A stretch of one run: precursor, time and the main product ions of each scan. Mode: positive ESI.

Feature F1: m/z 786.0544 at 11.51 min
tall [>20%] at m/z 784.4906 786.0570.
medium [5-20%] at m/z 184.0765 325.2161 439.2195 504.2526.
short [<5%] at m/z 187.0383 783.5598 783.8810.

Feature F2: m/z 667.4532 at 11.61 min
tall [>20%] at m/z 667.4561.
medium [5-20%] at m/z 175.1322 394.2417 563.3818 652.1119.

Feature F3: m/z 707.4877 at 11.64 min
tall [>20%] at m/z 639.5019 640.5007.
medium [5-20%] at m/z 359.2641 641.4998 705.4643 705.8077.

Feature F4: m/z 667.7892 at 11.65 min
tall [>20%] at m/z 667.7924.
medium [5-20%] at m/z 409.2727 438.2904.
short [<5%] at m/z 200.1182 379.2402 409.7766 447.2905 467.8158 475.2947 496.3291 505.3362 525.8552 563.3791 632.4363 651.4426.

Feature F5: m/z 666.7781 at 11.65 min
tall [>20%] at m/z 666.7725.
medium [5-20%] at m/z 157.1235 380.7573 389.2586 409.2704 417.2502 423.2701 438.2887 447.3035 475.2940 481.8088 649.4174 651.4427 652.1061.

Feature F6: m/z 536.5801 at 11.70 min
tall [>20%] at m/z 536.5803.
medium [5-20%] at m/z 284.2984.
short [<5%] at m/z 203.0528 282.2815 336.8055 533.2839.

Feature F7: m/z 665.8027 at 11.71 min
tall [>20%] at m/z 186.1302 351.2216 380.2491 409.2693 409.7700 417.2458 438.2880 438.7979 447.2984 467.3152 467.8122 496.3416 505.3401 591.3774 651.4359 651.7663 662.4538 662.9527.

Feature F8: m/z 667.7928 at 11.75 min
tall [>20%] at m/z 667.7925.
medium [5-20%] at m/z 389.2498.
short [<5%] at m/z 117.0897 351.2257 380.2449 380.7473 409.2754 409.7700 438.2934 447.3000 467.3246 467.8180 496.8447 505.3319 525.3558 554.3737 563.3764 621.4174 651.7761.

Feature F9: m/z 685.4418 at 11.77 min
tall [>20%] at m/z 685.4393.
short [<5%] at m/z 667.7832 682.0945 682.4818 683.4356 683.5316.

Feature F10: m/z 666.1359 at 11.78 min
tall [>20%] at m/z 439.2032 495.2674 496.2685 496.3296 505.3244 551.3321 552.3356 607.3970 608.4044 662.7057.
medium [5-20%] at m/z 409.2751 447.3036 621.4212 663.4556 664.4590.

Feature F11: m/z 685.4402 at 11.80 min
tall [>20%] at m/z 685.4400.
short [<5%] at m/z 553.3367.

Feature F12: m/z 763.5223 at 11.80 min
tall [>20%] at m/z 101.0714.
medium [5-20%] at m/z 120.9671 164.0088 599.5062 621.4861 719.4634 720.4646 763.5160.
short [<5%] at m/z 102.0737 439.2217 600.5136 622.4927 623.4948 663.4565.

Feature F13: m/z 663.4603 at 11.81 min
tall [>20%] at m/z 439.2043 495.2683 496.2728 551.3322 552.3352 607.3925 663.4548.
medium [5-20%] at m/z 440.2105 608.3976.
short [<5%] at m/z 380.2473 383.1450 389.2527 447.2974 467.3220 496.8492 497.2765 553.3483 583.8971 609.3947 661.4496.

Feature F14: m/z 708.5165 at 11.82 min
tall [>20%] at m/z 495.2719 496.2710 551.3322 552.3361 607.3943 608.4013 663.4578 664.4604.
medium [5-20%] at m/z 439.2069 553.3342 609.4021 665.4681 705.8069 708.5218.
short [<5%] at m/z 497.2640.

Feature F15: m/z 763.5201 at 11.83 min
tall [>20%] at m/z 101.0717.
medium [5-20%] at m/z 120.9664 164.0084 599.5051 621.4918 719.4607 763.5150.
short [<5%] at m/z 102.0744 600.5106 622.4923 720.4708.

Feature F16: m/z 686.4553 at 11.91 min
tall [>20%] at m/z 686.4528.
short [<5%] at m/z 417.2400 467.3121 475.2858 481.3120 533.3347 591.3679 649.4149 670.7850 671.1182 671.4532 683.4373 684.4405.

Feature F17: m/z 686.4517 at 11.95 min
tall [>20%] at m/z 686.4540.
medium [5-20%] at m/z 389.2545 438.2939 447.3029 621.4164.
short [<5%] at m/z 157.1239 452.2782 467.3097 495.3098 505.3411 670.7883 671.1259 671.4662 679.4622 683.4280.

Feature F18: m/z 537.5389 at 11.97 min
tall [>20%] at m/z 282.2811 299.3066.
medium [5-20%] at m/z 281.2982 283.2851 300.3123.
short [<5%] at m/z 282.2273 537.5401.

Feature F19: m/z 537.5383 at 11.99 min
tall [>20%] at m/z 282.2809.
medium [5-20%] at m/z 281.2971 283.2856 299.3076.
short [<5%] at m/z 284.2859 300.3105 310.3128 537.5383.

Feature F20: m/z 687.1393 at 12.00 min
tall [>20%] at m/z 685.4388 687.1390.
medium [5-20%] at m/z 615.5016 616.5043.
short [<5%] at m/z 117.0899 380.2462 409.2653 438.2920 447.2904 467.3179 475.2874 496.3271 559.5117 617.5032 621.4211 685.3163 685.3680.

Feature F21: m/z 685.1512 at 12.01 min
tall [>20%] at m/z 615.4995 616.5067.
medium [5-20%] at m/z 117.0927 371.2432 380.2666 409.2726 438.2909 438.7927 447.2928 467.3024 467.8100 496.3320 505.3392 554.3787 617.5147 621.4286 670.7886 671.1163 679.4626 683.4398.

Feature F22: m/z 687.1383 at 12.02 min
tall [>20%] at m/z 685.4384 687.1375.
medium [5-20%] at m/z 438.2893 563.4686 615.4954 616.5034.
short [<5%] at m/z 206.1428 351.7232 380.2460 389.2568 409.2730 438.7999 447.2940 467.3018 467.8142 496.3331 559.5323 563.3784 564.3836 583.3942 621.4241 679.4529 684.4459.

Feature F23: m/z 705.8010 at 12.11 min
tall [>20%] at m/z 705.8029.
medium [5-20%] at m/z 417.2487 481.3117 687.1358 690.4659.
short [<5%] at m/z 423.7676 452.7782 539.3485.

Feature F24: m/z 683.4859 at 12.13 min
tall [>20%] at m/z 615.4976 616.4997.
medium [5-20%] at m/z 617.4990.
short [<5%] at m/z 90.9777 303.2362 615.3749 616.4363.

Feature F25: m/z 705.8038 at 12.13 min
tall [>20%] at m/z 705.8015.
medium [5-20%] at m/z 423.2670 641.5152 690.4681 690.8054.
short [<5%] at m/z 447.3639 475.3142 510.3277 533.3306 649.4155.

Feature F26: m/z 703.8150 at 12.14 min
tall [>20%] at m/z 394.7463 417.2468 423.2644 452.2884 452.7976 481.8082 510.3275 533.3425 539.3474 568.3645 649.4133 686.7963 690.1214 690.7979.

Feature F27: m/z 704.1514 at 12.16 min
tall [>20%] at m/z 359.2071 417.2479 423.7677 452.2942 481.3050 533.3262 641.5129 690.1309 690.4650 690.8117.

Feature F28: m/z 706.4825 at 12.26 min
tall [>20%] at m/z 706.4853.
medium [5-20%] at m/z 641.5239 703.5490 704.5690.
short [<5%] at m/z 175.1328 381.2568 438.2871 563.3868 591.3731 690.1202.

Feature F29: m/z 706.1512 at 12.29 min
tall [>20%] at m/z 706.1492.
medium [5-20%] at m/z 351.2234 409.2689 447.3673 703.5499 703.6061 704.5507.
short [<5%] at m/z 438.2977 448.3001 496.3316.

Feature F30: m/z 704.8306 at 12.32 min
tall [>20%] at m/z 409.2687 409.7725 447.3608 467.3232 679.4622.

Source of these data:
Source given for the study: food metagenome
Mass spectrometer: maXis
Preparation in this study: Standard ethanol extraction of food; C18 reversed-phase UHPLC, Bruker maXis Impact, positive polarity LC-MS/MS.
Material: Mushrooms_stuffed
Extract: ethanol
Method: C18 RP-UHPLC, maXis Impact, positive LC-MS/MS
Study: GFOP - Food - Plate13 complex
Tags: Global FoodOmics, GFOP, food, complex foods, metabolome, microbiome
